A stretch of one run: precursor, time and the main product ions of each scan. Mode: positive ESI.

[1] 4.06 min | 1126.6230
129.045:8 163.054:8 163.106:8 204.085:15 206.093:12 217.111:11 274.102:14 279.131:14 366.132:10 417.192:10 504.238:12 539.269:11 615.329:8 856.663:9 879.169:10 926.790:9 949.342:13 955.972:8 965.391:9 978.287:8 995.252:9 1027.521:8 1027.752:8 1044.993:10 1045.466:11 1045.977:9 1052.510:8 1069.189:10 1085.006:8 1123.048:8 1123.571:16 1123.832:11 1124.537:17 1124.799:7 1124.908:15 1126.627:100

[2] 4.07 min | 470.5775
86.089:18 110.065:34 132.099:27 136.071:27 137.078:10 152.075:9 155.079:32 197.102:17 198.099:9 208.067:15 215.135:11 225.096:100 227.095:10 227.112:9 235.116:13 245.186:8 252.141:9 313.172:8 324.177:13 325.671:9 359.200:9 372.168:21 372.260:8 380.193:9 396.214:10 401.179:8 402.709:8 414.181:10 424.702:35 425.205:15 462.733:9

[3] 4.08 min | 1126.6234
138.055:14 230.114:7 264.126:7 366.145:11 486.223:7 504.246:15 527.266:7 533.313:7 543.258:9 550.351:6 614.324:7 768.868:9 837.274:10 869.249:9 889.220:14 891.169:7 921.707:11 926.464:7 958.500:8 980.001:8 982.997:10 987.982:7 1010.288:8 1013.804:8 1034.502:10 1043.466:8 1044.975:18 1085.490:9 1091.040:8 1095.552:8 1112.595:8 1122.876:9 1123.591:11 1123.844:7 1124.618:9 1126.616:100

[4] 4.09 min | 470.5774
86.092:32 110.066:35 111.067:10 132.097:36 136.071:40 143.117:6 155.079:22 166.060:20 180.074:8 190.059:6 195.085:7 197.101:23 207.086:10 207.124:13 208.071:26 212.115:7 225.097:100 235.119:22 236.124:7 240.170:15 253.165:8 261.121:8 277.115:7 278.148:7 285.137:8 318.140:18 356.181:7 372.163:28 373.171:9 381.189:17 410.708:10 414.178:6 424.705:41 425.204:19 426.214:6 432.227:7

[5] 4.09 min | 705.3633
104.046:12 106.050:11 143.112:11 173.125:19 187.083:12 187.104:17 217.081:11 225.097:25 268.163:15 333.144:12 357.174:12 399.263:34 402.216:11 426.210:12 477.238:12 548.765:13 559.306:16 562.324:18 587.366:15 587.962:12 619.319:12 619.833:13 627.185:12 637.060:11 639.826:11 640.239:13 643.987:13 650.879:17 652.607:12 653.682:12 684.290:11 685.131:14 690.778:12 699.114:14 703.361:12 705.369:100

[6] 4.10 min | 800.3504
157.129:5 187.104:5 203.100:7 215.136:11 229.151:100 230.157:14 245.080:5 288.186:5 302.179:5 312.191:6 328.229:5 341.165:5 342.090:6 437.169:5 455.176:11 545.237:5 574.228:18 584.213:11 595.156:6 665.865:5 681.244:5 699.242:12 700.246:10 716.350:5 720.000:5 728.360:6 735.865:6 760.676:6 771.333:6 788.336:5 789.333:5 796.182:6 797.389:7 797.438:5 798.316:18 798.445:8

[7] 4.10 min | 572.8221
110.068:33 120.076:88 130.062:37 131.078:35 142.055:30 157.133:32 159.090:58 173.125:68 196.149:30 214.154:76 215.137:57 217.128:41 257.147:43 263.137:39 265.162:27 273.131:98 301.129:82 302.143:26 302.170:76 303.174:32 312.124:27 312.153:33 351.698:28 401.227:37 414.210:43 416.278:33 425.234:52 430.677:27 466.737:28 508.694:25 514.288:26 520.771:31 525.262:34 563.324:100 563.825:59 570.788:28

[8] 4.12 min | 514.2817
110.069:57 121.082:30 136.075:35 143.114:35 173.124:61 185.161:29 201.083:27 203.095:35 204.110:28 212.139:31 237.133:68 249.149:31 252.110:34 254.154:49 272.128:29 284.197:49 287.196:28 288.143:44 294.142:100 302.168:34 312.151:72 317.088:31 322.217:30 328.973:31 329.231:43 345.177:31 365.264:28 388.186:27 407.235:40 409.160:30 430.170:43 445.825:40 454.345:27 463.225:35 489.241:28 510.273:27

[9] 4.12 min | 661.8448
110.070:20 128.100:9 138.059:10 170.058:13 183.142:11 199.177:11 213.158:10 235.104:10 261.156:11 285.145:12 367.177:12 375.193:10 381.682:12 400.260:24 403.221:12 433.161:11 458.239:10 472.241:9 473.238:10 477.817:11 527.295:13 538.240:10 543.786:11 550.014:10 557.794:14 561.230:13 563.966:9 565.920:11 578.084:13 636.863:12 641.636:10 642.341:9 644.688:10 654.598:10 660.009:10 661.851:100

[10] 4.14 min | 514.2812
112.136:14 129.099:14 155.113:24 171.109:29 173.123:51 197.128:39 203.098:72 212.135:28 213.163:14 225.120:54 227.173:17 237.134:30 238.131:31 239.095:26 254.157:100 266.152:14 284.167:17 284.192:26 294.145:48 295.144:16 302.171:24 312.153:37 326.651:15 344.176:14 355.263:14 365.131:14 366.134:16 368.964:14 373.230:28 380.233:16 384.204:32 397.240:45 407.261:15 435.391:14 440.498:17 506.267:16

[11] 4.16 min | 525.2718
99.056:7 117.110:8 120.077:11 129.098:17 136.072:10 151.978:8 152.100:8 185.164:11 213.166:10 215.135:7 225.116:8 245.184:12 251.119:10 263.146:8 272.144:8 284.195:17 306.151:8 310.126:9 326.145:8 340.949:8 364.237:8 379.236:14 380.687:8 384.271:7 417.862:11 468.251:8 481.745:11 482.260:9 484.793:8 495.875:10 510.271:13 510.755:9 511.268:7 517.279:8 518.319:11 525.274:100

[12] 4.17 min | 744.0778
120.075:17 201.082:23 215.135:21 217.113:51 316.169:17 345.206:25 346.211:19 450.254:100 450.754:67 452.248:14 495.278:14 500.771:19 501.283:28 531.292:16 544.305:17 555.265:14 558.300:24 558.338:14 558.796:24 559.309:15 608.824:14 614.833:25 615.338:16 641.259:15 656.351:21 665.375:47 665.862:43 666.369:16 683.383:21 734.154:18 737.399:18 737.726:14 738.069:18 738.742:19 742.368:34 742.560:97

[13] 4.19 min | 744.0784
185.053:12 187.147:23 211.143:12 226.119:11 227.182:13 266.157:12 279.127:14 315.173:31 345.224:11 400.219:11 431.221:14 450.257:29 450.763:29 451.261:12 500.773:13 509.265:15 511.330:11 558.819:13 608.450:12 609.370:14 614.834:12 647.375:11 665.370:13 709.292:14 723.339:14 728.420:12 731.411:17 734.139:12 734.346:11 734.552:16 737.735:15 739.369:11 740.684:11 741.000:11 742.361:66 742.565:100

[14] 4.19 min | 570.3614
120.076:9 129.098:14 172.145:6 185.161:11 199.165:7 201.117:6 209.092:6 215.137:100 216.137:12 229.115:11 229.150:21 230.122:10 230.156:8 233.159:23 234.164:7 261.159:27 283.129:6 287.097:7 312.158:8 343.215:8 367.193:6 397.239:7 399.397:8 405.726:6 425.203:7 425.283:13 444.769:6 452.291:6 455.299:10 483.011:6 494.293:6 544.718:8 548.841:7 555.301:7 567.803:6 570.362:9

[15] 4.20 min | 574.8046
86.089:13 120.075:13 129.096:8 140.068:8 143.114:8 199.219:7 201.129:7 211.106:12 215.133:18 216.147:7 217.133:10 219.152:7 233.160:7 251.158:8 258.155:7 277.162:9 286.155:8 312.148:8 343.221:7 353.701:7 384.208:7 384.729:9 452.252:8 467.557:8 468.658:7 470.879:7 474.209:7 479.728:7 521.810:7 525.270:11 525.771:14 539.734:8 566.629:8 568.611:7 570.293:7 574.805:100

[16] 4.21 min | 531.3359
86.092:6 120.074:9 123.047:6 129.100:9 130.100:7 143.117:8 168.105:6 171.109:9 174.085:6 182.105:7 185.161:10 187.141:100 199.108:10 201.118:9 215.135:14 216.139:10 226.153:8 227.171:13 240.183:7 252.135:10 268.129:9 272.156:7 284.197:9 286.151:12 339.171:7 369.225:8 377.843:8 397.285:6 428.246:9 436.227:6 438.242:8 456.235:6 476.533:7 482.300:11 497.826:13 528.342:6

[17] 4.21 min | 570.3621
84.073:6 86.091:8 101.065:4 120.075:8 175.112:4 183.142:4 185.094:5 197.125:4 201.121:4 211.137:6 215.135:100 216.138:6 227.171:4 229.152:19 230.153:6 233.161:14 243.143:5 387.203:4 407.255:4 425.275:13 438.305:4 440.790:5 453.275:4 455.296:11 455.786:5 456.282:6 463.807:4 467.147:4 474.171:4 488.283:4 511.830:5 544.334:4 553.362:8 563.797:5 567.255:4 570.359:9

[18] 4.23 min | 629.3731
86.092:19 118.080:10 171.106:10 173.092:32 189.118:73 190.121:11 197.131:19 200.136:25 228.133:24 268.161:13 290.172:33 291.177:10 371.711:20 426.250:9 427.255:11 428.250:22 470.298:10 484.790:16 485.296:25 485.793:11 513.788:9 514.296:11 517.801:14 526.308:100 526.807:69 527.310:21 535.316:68 535.814:33 561.829:77 562.328:25 562.831:15 620.318:10 620.372:24 626.813:10 627.380:9 629.374:43

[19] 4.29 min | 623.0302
84.073:11 86.093:26 118.084:11 120.079:17 129.098:25 159.085:11 175.116:13 199.119:11 201.084:11 207.111:19 316.149:10 332.950:15 353.952:11 360.110:11 365.150:15 367.266:11 403.216:14 413.967:10 415.972:15 418.203:11 455.994:19 475.986:14 477.989:45 502.109:12 514.094:12 540.005:89 541.147:11 541.278:12 551.773:10 558.012:21 575.812:10 579.637:13 599.081:10 603.296:11 621.029:10 623.032:100

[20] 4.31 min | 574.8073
86.090:9 87.047:9 97.036:12 120.077:16 152.100:9 181.097:9 187.182:9 195.100:10 199.147:13 200.106:9 201.120:9 242.205:12 245.119:9 247.144:12 257.760:9 292.109:9 302.124:10 399.724:13 410.988:10 417.716:10 425.236:10 430.197:12 435.761:9 450.222:9 462.729:9 472.244:11 494.232:9 513.157:11 516.533:12 525.777:16 526.273:12 529.507:9 564.295:13 568.137:9 571.524:12 574.800:100

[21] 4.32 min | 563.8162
86.091:100 118.083:35 120.076:51 129.097:33 145.101:17 155.114:29 160.061:18 161.094:18 173.123:74 185.047:19 185.091:20 185.158:19 187.100:18 197.127:50 198.134:20 201.121:30 225.121:53 254.162:33 259.070:26 284.159:18 302.171:47 311.170:23 312.161:37 351.700:31 352.203:25 373.239:21 379.238:34 388.817:17 397.245:37 401.246:17 404.214:18 407.225:58 422.109:18 449.233:17 492.296:17 530.919:17

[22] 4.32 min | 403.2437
84.076:5 86.089:5 96.077:6 98.017:4 101.101:5 120.074:9 129.099:35 136.080:4 140.085:4 147.107:11 156.099:16 173.127:5 174.993:5 176.011:5 177.092:4 183.113:11 198.102:4 201.120:100 205.095:8 229.116:6 231.116:4 232.171:4 242.181:4 243.163:7 252.163:4 260.196:24 267.122:5 271.155:7 284.931:4 294.074:4 299.207:5 300.170:4 310.097:4 352.209:4 380.817:4 388.157:4

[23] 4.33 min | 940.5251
86.101:7 104.042:8 126.045:7 138.049:13 173.088:7 174.095:7 201.121:8 205.081:8 210.068:10 212.134:8 215.057:6 241.080:6 292.101:6 325.187:7 363.131:11 366.133:9 367.143:12 396.224:8 545.610:6 600.812:6 624.315:6 680.394:7 703.262:8 764.290:8 771.403:9 778.805:7 809.488:7 841.973:7 860.129:7 862.948:6 880.951:6 923.205:13 927.685:11 937.445:11 938.435:8 940.524:100

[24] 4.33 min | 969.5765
199.229:6 203.080:6 223.088:6 227.167:7 274.092:6 279.128:8 300.165:7 316.160:8 324.224:6 331.178:6 366.149:6 509.766:6 547.289:48 548.289:17 568.103:6 572.224:18 573.210:6 582.824:8 643.258:25 696.380:7 720.043:7 721.729:8 734.310:6 743.407:21 744.412:11 756.344:17 808.433:7 827.318:6 848.388:6 850.893:6 855.410:11 930.704:6 948.443:6 966.504:8 967.484:10 969.578:100

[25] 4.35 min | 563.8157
86.091:54 110.068:16 155.120:13 173.126:84 197.127:30 200.173:11 212.150:16 215.145:12 225.123:24 237.128:14 254.160:41 279.155:17 284.158:20 294.143:31 302.167:75 303.177:14 312.155:100 313.154:14 342.691:30 351.703:28 352.699:12 361.196:11 373.234:15 379.235:72 380.236:15 384.202:31 397.246:49 401.227:30 407.230:39 408.242:39 408.747:14 425.229:27 470.297:12

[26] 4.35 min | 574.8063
104.046:3 115.078:3 118.080:3 120.077:3 138.084:3 173.123:6 177.102:4 221.139:5 229.161:5 285.158:3 297.197:4 299.136:3 312.158:5 320.186:3 327.082:3 343.679:3 350.205:3 373.226:3 397.247:4 399.231:4 400.244:3 419.246:3 449.244:3 454.903:3 524.694:3 525.265:11 525.770:10 539.747:3 545.295:4 555.305:3 565.795:3 566.797:3 567.302:3 569.286:3 571.964:3 574.808:100

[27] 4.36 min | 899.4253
211.139:14 231.165:17 310.212:15 311.210:7 315.125:6 329.230:7 355.243:6 441.303:100 442.316:28 455.176:14 520.252:7 556.210:5 559.246:6 560.247:5 584.220:15 585.229:6 675.254:6 678.793:5 699.242:17 700.261:7 767.479:6 768.154:8 769.369:6 770.324:9 798.315:16 799.320:14 833.372:23 833.883:24 834.372:12 868.447:14 869.442:5 885.373:11 890.944:6 895.894:7 896.151:7 897.036:6

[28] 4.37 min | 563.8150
86.091:57 118.083:17 120.076:16 155.118:11 173.125:84 185.090:22 197.125:57 201.118:29 205.115:20 225.122:38 237.132:16 254.158:41 284.160:34 293.160:15 294.141:41 302.171:85 312.153:100 313.157:12 342.696:12 351.698:58 352.202:37 352.702:15 373.237:31 379.230:65 380.236:18 384.215:12 397.241:68 398.242:19 399.248:12 401.228:33 403.227:9 407.229:64 408.240:21 425.238:45 449.238:35

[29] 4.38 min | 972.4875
165.097:5 185.161:5 214.076:6 215.140:7 226.114:6 230.158:6 256.161:9 257.159:6 388.096:16 401.267:6 473.189:6 483.173:12 501.176:41 502.185:12 547.296:5 572.222:55 573.226:11 574.222:6 586.811:6 643.254:100 644.260:24 645.265:10 662.347:6 731.898:7 756.341:93 757.341:31 758.351:12 822.719:6 855.410:64 856.413:18 857.417:8 859.422:5 874.428:9 897.879:5 912.626:6 964.198:6

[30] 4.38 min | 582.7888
136.071:3 177.097:2 227.099:2 229.154:2 249.125:2 283.172:3 312.148:2 331.664:2 356.148:2 363.179:2 379.128:2 397.212:4 400.711:2 417.177:3 432.203:3 452.676:2 461.230:2 509.250:4 509.730:5 544.256:3 551.200:2 552.770:5 553.274:7 558.769:4 559.274:4 561.789:2 567.320:3 567.790:19 568.275:7 569.275:2 573.785:4 574.272:10 574.773:3 575.786:4 576.322:5 582.789:100

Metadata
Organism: Homo sapiens
Acquired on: maXis
Study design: Longitudinal sputum samples from six adults with cystic fibrosis were collected over about a year through stable periods, exacerbations and antibiotic treatment. The study examines how the microbiome and metabolome change over time and across disease states.
Extract: ethyl acetate and methanol
Clinical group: cystic fibrosis
Material: sputum
Method: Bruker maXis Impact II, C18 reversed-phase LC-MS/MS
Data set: Longitudinal CF Sputum Samples
